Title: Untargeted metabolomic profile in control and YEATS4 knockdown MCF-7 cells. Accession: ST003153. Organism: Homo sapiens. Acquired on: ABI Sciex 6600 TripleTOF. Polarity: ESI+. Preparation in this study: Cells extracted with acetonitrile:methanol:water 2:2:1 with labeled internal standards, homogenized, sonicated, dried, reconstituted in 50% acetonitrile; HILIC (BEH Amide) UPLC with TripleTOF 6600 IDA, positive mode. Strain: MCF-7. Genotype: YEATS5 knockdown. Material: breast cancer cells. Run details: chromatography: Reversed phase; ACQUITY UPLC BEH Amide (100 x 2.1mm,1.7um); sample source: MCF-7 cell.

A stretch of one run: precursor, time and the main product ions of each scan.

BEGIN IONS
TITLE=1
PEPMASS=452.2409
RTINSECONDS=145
120.087 100
426.380 88
85.029 26
279.179 23
146.066 10
174.064 10
104.056 7
367.304 7
60.082 5
136.069 5
280.272 5
283.195 5
325.240 5
132.105 2
143.913 2
170.099 2
171.145 2
177.169 2
179.908 2
200.874 2
219.078 2
233.168 2
251.122 2
255.162 2
265.268 2
269.203 2
272.330 2
278.321 2
END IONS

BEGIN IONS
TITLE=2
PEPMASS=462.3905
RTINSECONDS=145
462.389 100
184.079 87
125.005 20
86.101 16
341.033 16
60.081 12
120.087 12
429.107 12
279.182 8
319.191 8
45.016 4
55.020 4
71.082 4
73.052 4
77.976 4
82.935 4
90.053 4
99.032 4
109.862 4
132.106 4
135.116 4
136.059 4
144.097 4
146.067 4
147.073 4
149.022 4
174.064 4
192.223 4
END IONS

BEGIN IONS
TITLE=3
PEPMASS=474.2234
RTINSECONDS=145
474.229 100
361.136 99
462.398 56
184.085 19
285.254 19
115.039 12
122.073 12
188.074 12
214.057 12
367.805 12
42.910 6
70.065 6
124.988 6
159.105 6
179.131 6
194.990 6
217.189 6
226.134 6
245.169 6
248.144 6
254.016 6
263.285 6
303.904 6
315.119 6
335.141 6
346.879 6
351.134 6
357.773 6
END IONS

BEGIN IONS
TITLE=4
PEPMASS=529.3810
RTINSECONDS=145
122.073 100
408.317 26
340.304 7
529.386 3
81.044 2
126.039 2
339.301 2
95.086 1
361.146 1
474.222 1
END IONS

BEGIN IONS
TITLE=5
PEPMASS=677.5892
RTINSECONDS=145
184.079 100
122.076 18
408.300 13
677.598 10
86.098 6
340.314 4
529.396 4
45.032 2
104.095 2
157.967 2
185.087 2
188.958 2
248.175 2
302.837 2
395.995 2
460.819 2
479.181 2
528.494 2
538.713 2
549.143 2
587.584 2
593.256 2
618.353 2
631.867 2
660.174 2
666.483 2
452.832 2
453.074 2
END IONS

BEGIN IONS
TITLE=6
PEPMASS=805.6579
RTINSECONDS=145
184.077 100
805.652 49
677.591 15
86.095 4
128.913 4
210.266 4
219.101 4
252.308 4
355.827 4
363.870 4
377.938 4
389.711 4
392.109 4
405.139 4
413.139 4
420.371 4
460.891 4
525.806 4
536.432 4
553.465 4
662.950 4
671.579 4
677.459 4
737.944 4
752.492 4
764.405 4
769.496 4
787.486 4
END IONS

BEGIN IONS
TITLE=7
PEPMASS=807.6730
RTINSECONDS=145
184.077 100
807.664 63
805.664 28
789.589 14
746.494 9
156.206 5
185.089 5
206.811 5
269.266 5
334.765 5
351.698 5
359.823 5
401.372 5
405.745 5
463.862 5
500.209 5
507.221 5
509.858 5
515.608 5
555.282 5
556.581 5
565.693 5
586.753 5
589.012 5
611.095 5
662.935 5
680.007 5
725.502 5
END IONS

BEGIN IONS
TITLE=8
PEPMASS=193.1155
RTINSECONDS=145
122.076 100
81.044 49
148.089 15
175.106 15
59.049 10
80.051 10
107.070 10
134.087 10
149.094 10
42.037 5
94.990 5
106.073 5
108.049 5
110.077 5
119.064 5
120.061 5
121.030 5
132.137 5
135.067 5
143.841 5
146.059 5
150.129 5
173.073 5
176.087 5
178.068 5
193.113 5
48.057 4
51.014 4
END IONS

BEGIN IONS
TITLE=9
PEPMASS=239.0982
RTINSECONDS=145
98.978 100
122.071 26
45.034 13
50.950 13
60.001 13
69.076 13
74.052 13
81.041 13
94.044 13
95.077 13
96.019 13
97.996 13
109.018 13
112.065 13
119.087 13
121.069 13
126.060 13
127.065 13
140.005 13
148.089 13
148.935 13
154.942 13
165.065 13
166.065 13
184.971 13
194.075 13
208.066 13
174.194 11
END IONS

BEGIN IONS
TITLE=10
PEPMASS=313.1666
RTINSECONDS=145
120.083 100
91.058 15
136.065 10
296.134 10
40.926 5
56.932 5
57.070 5
67.884 5
81.048 5
103.054 5
124.887 5
135.962 5
138.076 5
149.020 5
157.085 5
164.068 5
164.203 5
166.092 5
183.087 5
192.054 5
196.034 5
197.771 5
202.113 5
205.093 5
217.960 5
226.079 5
234.077 5
241.848 5
END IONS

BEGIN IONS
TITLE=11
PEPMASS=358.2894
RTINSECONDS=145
57.075 100
85.029 100
86.098 100
199.191 100
263.260 100
284.125 100
340.337 100
341.110 100
45.920 50
69.004 50
81.060 50
83.085 50
93.087 50
95.086 50
106.048 50
107.006 50
109.106 50
119.084 50
120.084 50
174.031 50
174.790 50
189.974 50
212.012 50
234.038 50
256.979 50
262.085 50
267.079 50
283.893 50
END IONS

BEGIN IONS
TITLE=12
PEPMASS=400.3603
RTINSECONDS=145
85.032 100
400.362 45
60.081 8
341.279 6
144.105 4
239.246 3
71.087 2
95.090 2
83.088 1
END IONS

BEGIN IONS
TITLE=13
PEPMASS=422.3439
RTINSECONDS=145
400.362 100
85.032 56
341.295 16
60.081 10
109.105 6
179.112 6
184.075 6
192.200 6
223.147 6
239.252 6
377.291 6
399.142 6
44.964 3
67.054 3
125.132 3
134.034 3
144.115 3
159.107 3
163.045 3
169.061 3
219.994 3
221.220 3
222.212 3
230.003 3
232.173 3
257.254 3
260.068 3
284.855 3
END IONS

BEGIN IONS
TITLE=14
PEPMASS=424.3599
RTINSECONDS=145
424.360 100
85.030 83
83.090 14
60.084 10
144.102 10
161.136 7
44.050 3
45.032 3
67.055 3
81.068 3
95.092 3
97.100 3
98.036 3
103.081 3
109.065 3
114.045 3
121.101 3
133.082 3
139.093 3
149.153 3
151.114 3
154.807 3
157.062 3
163.153 3
179.142 3
216.885 3
225.097 3
233.067 3
END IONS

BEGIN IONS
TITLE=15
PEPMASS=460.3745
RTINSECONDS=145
460.370 100
424.360 55
86.099 41
125.003 41
375.189 27
85.035 14
87.056 14
94.877 14
127.065 14
133.084 14
134.839 14
170.961 14
184.085 14
284.737 14
312.028 14
321.032 14
327.185 14
329.267 14
341.908 14
399.979 14
404.868 14
420.063 14
430.380 14
432.318 14
438.467 14
345.968 12
346.910 12
347.871 12
END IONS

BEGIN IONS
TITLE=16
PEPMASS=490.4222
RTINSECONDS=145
490.416 100
44.906 14
60.081 14
263.301 14
460.382 14
45.034 7
84.086 7
86.108 7
125.011 7
136.010 7
165.092 7
184.087 7
192.052 7
217.082 7
224.815 7
268.003 7
268.259 7
299.039 7
302.074 7
315.116 7
318.245 7
327.683 7
334.398 7
342.935 7
357.877 7
365.212 7
386.671 7
399.078 7
END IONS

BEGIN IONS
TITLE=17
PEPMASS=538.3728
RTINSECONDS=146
184.087 100
283.063 46
417.050 46
281.056 37
505.128 28
147.071 19
149.067 19
282.073 19
341.033 19
343.042 19
490.420 19
73.052 9
86.084 9
107.004 9
110.994 9
136.070 9
140.185 9
160.817 9
190.005 9
201.782 9
222.105 9
223.071 9
224.036 9
237.081 9
242.113 9
259.987 9
300.124 9
301.074 9
END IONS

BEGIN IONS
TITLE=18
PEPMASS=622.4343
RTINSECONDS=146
184.081 100
622.428 49
538.433 16
283.060 8
146.890 4
167.204 4
170.161 4
179.089 4
184.929 4
195.218 4
201.842 4
211.024 4
220.864 4
225.110 4
239.788 4
261.064 4
273.981 4
281.063 4
297.069 4
300.085 4
314.174 4
328.060 4
329.750 4
333.211 4
348.385 4
417.414 4
449.784 4
454.353 4
END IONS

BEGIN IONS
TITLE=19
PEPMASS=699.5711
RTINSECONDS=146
699.573 100
184.077 75
622.449 75
640.474 75
231.232 50
296.120 50
549.261 50
96.041 25
98.072 25
164.807 25
168.114 25
181.999 25
185.141 25
206.076 25
216.141 25
227.743 25
325.152 25
357.746 25
364.908 25
371.039 25
379.007 25
382.707 25
414.871 25
455.804 25
482.410 25
516.422 25
536.608 25
538.364 25
END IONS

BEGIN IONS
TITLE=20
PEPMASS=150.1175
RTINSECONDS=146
70.068 100
88.081 34
45.035 32
67.055 32
94.068 32
66.043 25
42.036 19
106.089 19
122.070 19
41.041 13
44.055 13
53.040 13
61.012 13
65.044 13
68.054 13
77.041 13
93.062 13
95.051 13
132.108 13
43.057 6
51.012 6
56.051 6
69.038 6
79.037 6
86.060 6
97.955 6
103.067 6
105.054 6
END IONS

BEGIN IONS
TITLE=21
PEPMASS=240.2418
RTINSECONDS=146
98.979 100
88.079 67
97.990 67
112.077 67
113.049 67
45.033 33
70.070 33
73.031 33
89.039 33
101.094 33
108.048 33
118.062 33
158.949 33
178.133 33
192.081 33
194.859 33
195.081 33
234.929 33
153.852 29
155.084 29
156.811 29
157.916 29
158.033 29
159.867 29
165.197 29
168.132 29
171.981 29
173.122 29
END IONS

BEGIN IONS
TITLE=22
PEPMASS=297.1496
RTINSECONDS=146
238.111 100
122.073 80
123.083 60
124.094 40
181.115 40
209.098 40
252.210 40
280.124 40
59.049 20
67.059 20
73.044 20
81.049 20
85.032 20
95.085 20
101.926 20
116.053 20
121.064 20
136.074 20
138.030 20
140.075 20
149.029 20
152.996 20
154.051 20
164.034 20
176.089 20
177.060 20
183.131 20
185.897 20
END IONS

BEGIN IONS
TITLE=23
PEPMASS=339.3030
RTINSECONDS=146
81.070 100
83.090 100
104.056 100
136.067 100
146.074 100
238.106 100
339.301 100
61.010 50
69.070 50
85.067 50
95.088 50
98.976 50
101.062 50
109.102 50
115.085 50
117.118 50
122.846 50
123.086 50
127.829 50
139.012 50
147.081 50
149.132 50
154.090 50
168.041 50
172.147 50
187.241 50
189.057 50
217.260 50
END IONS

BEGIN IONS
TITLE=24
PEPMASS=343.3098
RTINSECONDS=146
240.238 100
169.101 4
183.182 4
58.067 2
70.070 2
83.089 2
85.102 2
95.090 2
109.105 2
141.113 2
54.065 1
57.070 1
71.093 1
89.905 1
97.103 1
104.068 1
122.148 1
185.030 1
193.078 1
219.078 1
242.991 1
248.073 1
257.184 1
266.919 1
281.075 1
300.818 1
307.014 1
327.109 1
END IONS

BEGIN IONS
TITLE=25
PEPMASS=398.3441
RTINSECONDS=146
85.032 100
398.343 49
60.081 10
144.105 7
339.273 7
240.240 4
237.229 3
97.102 2
95.088 2
269.190 2
81.073 1
109.102 1
121.106 1
181.166 1
219.218 1
255.171 1
283.193 1
END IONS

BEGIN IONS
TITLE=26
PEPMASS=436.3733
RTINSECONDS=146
436.375 100
398.337 18
125.003 16
86.100 15
184.079 14
85.032 9
60.084 4
71.075 2
83.087 2
95.085 2
154.013 2
237.229 2
255.167 2
339.265 2
81.058 1
98.987 1
104.109 1
121.038 1
123.945 1
136.067 1
163.043 1
166.067 1
177.167 1
185.084 1
219.211 1
253.007 1
260.887 1
283.200 1
END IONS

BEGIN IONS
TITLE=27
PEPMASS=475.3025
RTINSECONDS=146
436.369 100
125.005 21
136.064 21
155.014 21
195.006 21
338.003 21
339.312 21
81.074 10
86.096 10
97.107 10
98.992 10
114.065 10
122.070 10
130.968 10
142.157 10
149.135 10
184.074 10
211.057 10
215.010 10
244.103 10
260.234 10
266.035 10
271.260 10
282.141 10
304.230 10
304.929 10
326.131 10
337.081 10
END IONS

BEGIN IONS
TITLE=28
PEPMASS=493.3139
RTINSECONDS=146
339.304 100
155.014 79
121.106 24
265.264 24
398.247 24
475.304 24
81.073 12
98.985 12
108.071 12
109.080 12
134.146 12
135.123 12
182.149 12
183.965 12
201.247 12
203.102 12
206.822 12
243.203 12
261.960 12
264.038 12
303.070 12
331.088 12
373.148 12
382.375 12
406.915 12
431.170 12
486.816 12
350.863 10
END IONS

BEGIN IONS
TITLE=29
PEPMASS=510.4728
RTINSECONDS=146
510.477 100
184.085 57
85.033 30
339.304 30
86.099 20
155.021 20
338.287 20
60.082 10
157.059 10
187.079 10
219.066 10
272.852 10
296.137 10
309.197 10
337.275 10
339.861 10
355.379 10
356.668 10
367.302 10
368.318 10
389.381 10
426.935 10
427.310 10
436.909 10
451.389 10
456.089 10
458.201 10
466.196 10
END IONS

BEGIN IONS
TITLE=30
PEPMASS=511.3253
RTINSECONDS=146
339.306 100
85.030 6
155.003 6
184.077 6
243.949 6
340.314 6
435.354 6
475.294 6
43.041 3
72.083 3
79.037 3
97.035 3
101.106 3
109.105 3
121.103 3
126.054 3
129.060 3
132.879 3
133.090 3
135.115 3
166.132 3
177.128 3
185.080 3
225.017 3
227.082 3
244.933 3
252.078 3
253.152 3
END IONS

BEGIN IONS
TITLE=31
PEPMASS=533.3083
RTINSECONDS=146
533.306 100
195.012 50
339.296 37
143.023 17
176.998 11
330.230 11
441.250 11
511.405 11
116.092 6
144.024 6
154.144 6
160.863 6
161.034 6
177.118 6
184.068 6
189.894 6
203.086 6
226.246 6
229.100 6
247.036 6
262.829 6
269.035 6
290.038 6
306.975 6
320.045 6
336.872 6
338.011 6
347.012 6
END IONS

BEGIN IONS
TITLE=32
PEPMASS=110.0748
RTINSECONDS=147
56.051 100
69.050 67
82.054 67
83.065 67
42.038 33
44.041 33
67.018 33
80.032 33
81.051 33
92.055 33
93.048 33
95.879 33
41.029 29
43.914 29
51.915 29
55.078 29
55.903 29
56.977 29
66.037 29
71.051 29
71.957 29
72.927 29
74.929 29
76.023 29
77.047 29
78.033 29
81.881 29
84.091 29
END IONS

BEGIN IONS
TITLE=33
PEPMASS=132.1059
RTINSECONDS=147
62.930 100
69.071 100
44.050 67
77.042 67
86.009 67
104.053 67
105.075 67
115.053 67
117.062 67
41.041 33
42.035 33
43.055 33
55.019 33
56.047 33
57.060 33
74.008 33
90.049 33
98.055 33
130.067 33
40.048 29
46.064 29
46.969 29
51.026 29
53.044 29
54.893 29
58.069 29
58.997 29
63.087 29
END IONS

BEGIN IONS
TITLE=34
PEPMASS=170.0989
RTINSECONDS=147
110.076 100
83.062 65
93.046 26
56.050 9
82.054 4
81.048 3
134.064 3
143.061 3
54.035 2
92.052 2
97.050 2
111.054 2
121.042 2
124.082 2
44.051 1
66.038 1
68.052 1
69.048 1
77.042 1
88.038 1
109.042 1
116.054 1
128.054 1
152.072 1
153.051 1
END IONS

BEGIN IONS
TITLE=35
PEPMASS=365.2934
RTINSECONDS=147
110.073 100
83.063 75
78.988 50
93.046 50
126.052 50
136.064 50
240.247 50
44.957 25
92.008 25
124.082 25
125.066 25
154.100 25
170.976 25
185.039 25
239.074 25
243.159 25
247.989 25
260.322 25
261.066 25
262.216 25
263.116 25
265.277 25
265.994 25
274.014 25
286.813 25
296.117 25
301.813 25
302.820 25
END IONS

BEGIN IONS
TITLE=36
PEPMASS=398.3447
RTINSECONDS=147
85.030 100
398.342 39
60.082 12
144.107 6
339.262 4
237.231 2
219.221 2
255.178 2
83.087 2
97.104 2
121.106 2
135.121 2
241.156 2
269.185 2
57.035 1
81.072 1
123.118 1
149.137 1
283.199 1
69.071 1
71.087 1
95.086 1
109.103 1
125.135 1
137.136 1
END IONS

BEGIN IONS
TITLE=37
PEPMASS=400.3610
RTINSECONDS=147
85.030 100
400.361 41
60.083 12
341.281 10
239.244 3
144.109 3
398.345 2
81.072 2
71.085 2
END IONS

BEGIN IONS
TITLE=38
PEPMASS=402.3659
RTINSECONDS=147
400.359 100
85.029 63
402.360 25
341.284 14
86.035 12
136.069 11
60.083 9
239.241 9
87.032 7
144.110 7
95.088 4
96.091 4
145.104 4
210.190 4
343.302 4
61.087 2
72.081 2
97.070 2
111.042 2
146.113 2
146.846 2
185.998 2
208.182 2
218.008 2
231.240 2
240.244 2
259.119 2
267.035 2
END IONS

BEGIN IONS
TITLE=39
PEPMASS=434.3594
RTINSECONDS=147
434.354 100
86.099 23
184.081 22
125.003 21
60.082 5
402.369 1
71.076 1
85.101 1
104.106 1
136.065 1
166.068 1
END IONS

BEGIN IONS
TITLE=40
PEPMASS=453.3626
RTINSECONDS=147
434.359 100
435.350 54
125.006 18
184.081 18
86.103 7
136.065 7
210.145 7
228.165 7
281.278 7
340.275 7
119.081 4
120.081 4
133.098 4
166.057 4
180.999 4
209.175 4
210.812 4
226.197 4
279.931 4
288.083 4
321.066 4
322.256 4
339.296 4
390.183 4
400.176 4
425.916 4
289.117 3
293.733 3
END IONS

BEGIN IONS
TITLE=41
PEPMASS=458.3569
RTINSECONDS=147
458.357 100
399.279 67
86.103 27
184.077 27
453.367 27
52.072 13
72.058 13
73.054 13
85.034 13
125.008 13
136.005 13
142.130 13
142.851 13
155.834 13
171.885 13
174.979 13
176.886 13
181.906 13
208.026 13
209.756 13
275.934 13
322.261 13
327.182 13
329.122 13
336.774 13
341.323 13
370.892 13
398.269 13
END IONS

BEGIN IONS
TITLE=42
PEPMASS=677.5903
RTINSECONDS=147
184.081 100
677.583 17
136.064 4
458.372 4
86.101 2
103.131 2
104.112 2
125.002 2
227.261 2
327.167 2
399.305 2
428.920 2
508.085 2
510.286 2
536.497 2
618.133 2
431.330 2
459.149 2
479.211 2
479.325 2
481.185 2
482.904 2
484.035 2
484.555 2
486.000 2
488.886 2
489.246 2
489.946 2
END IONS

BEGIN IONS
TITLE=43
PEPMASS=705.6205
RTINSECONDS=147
184.077 100
705.611 17
185.085 6
86.099 2
677.590 2
104.109 1
125.003 1
186.085 1
256.276 1
307.317 1
END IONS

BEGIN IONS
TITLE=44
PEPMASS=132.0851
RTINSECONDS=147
44.053 100
115.060 80
62.930 60
77.040 60
41.041 40
58.995 40
86.100 40
43.027 20
56.051 20
69.078 20
89.039 20
104.052 20
105.036 20
117.068 20
49.031 17
51.022 17
53.005 17
57.035 17
58.031 17
65.904 17
67.009 17
68.050 17
70.029 17
71.082 17
74.062 17
78.045 17
80.943 17
81.955 17
END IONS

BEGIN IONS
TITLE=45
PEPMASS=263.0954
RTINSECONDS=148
132.016 100
174.043 77
86.007 72
130.066 29
158.087 17
118.067 14
136.067 11
58.995 7
100.026 7
159.098 7
173.034 7
176.061 7
86.994 6
144.088 6
57.990 4
68.051 4
74.006 4
146.035 4
148.025 4
170.089 4
218.074 4
228.067 4
56.031 2
90.061 2
103.054 2
105.006 2
115.054 2
117.071 2
END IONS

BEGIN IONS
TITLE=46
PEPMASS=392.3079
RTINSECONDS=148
44.050 100
136.067 56
149.029 56
86.006 42
132.087 42
130.071 28
150.034 28
174.045 28
263.102 28
284.326 28
71.087 14
105.959 14
116.129 14
118.042 14
143.073 14
144.085 14
158.084 14
159.100 14
176.061 14
184.062 14
189.076 14
201.137 14
211.018 14
215.932 14
238.086 14
241.278 14
261.068 14
263.974 14
END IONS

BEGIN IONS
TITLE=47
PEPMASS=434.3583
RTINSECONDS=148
434.357 100
86.099 20
125.003 19
184.077 17
60.080 8
98.986 1
166.063 1
71.078 1
83.087 1
97.100 1
191.079 1
END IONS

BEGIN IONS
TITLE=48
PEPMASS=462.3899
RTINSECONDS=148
462.392 100
434.359 52
184.081 27
125.003 17
86.097 12
341.032 8
60.084 5
136.073 4
147.067 4
166.070 3
429.115 3
71.075 1
73.046 1
97.106 1
171.093 1
212.042 1
227.181 1
239.161 1
282.285 1
300.177 1
301.261 1
324.977 1
333.655 1
428.414 1
460.541 1
306.819 1
307.859 1
311.331 1
END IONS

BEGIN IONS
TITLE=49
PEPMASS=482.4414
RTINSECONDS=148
482.438 100
462.386 65
85.029 33
72.082 13
89.063 13
125.000 13
136.070 13
184.079 13
282.082 13
341.045 13
86.103 7
132.881 7
144.085 7
151.826 7
183.906 7
191.929 7
226.912 7
232.837 7
266.021 7
288.078 7
308.174 7
309.256 7
311.254 7
341.263 7
375.908 7
382.949 7
423.280 7
438.343 7
END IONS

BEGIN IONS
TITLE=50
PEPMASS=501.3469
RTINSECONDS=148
122.073 100
380.286 14
81.046 9
482.450 6
113.085 3
136.067 3
137.065 3
171.044 3
264.081 3
277.826 3
289.093 3
305.233 3
321.336 3
326.912 3
340.179 3
341.172 3
343.807 3
350.089 3
377.042 3
413.433 3
429.147 3
482.237 3
483.210 3
307.336 2
308.076 2
318.915 2
350.984 2
355.355 2
END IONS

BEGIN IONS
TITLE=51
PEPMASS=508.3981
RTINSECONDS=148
508.399 100
104.111 23
184.083 11
240.116 10
181.030 6
60.082 4
86.100 4
122.076 4
314.281 4
380.280 4
506.847 4
54.932 2
75.949 2
125.002 2
136.062 2
166.074 2
195.004 2
206.042 2
208.115 2
243.039 2
245.206 2
344.172 2
351.951 2
362.188 2
367.242 2
400.187 2
403.740 2
410.970 2
END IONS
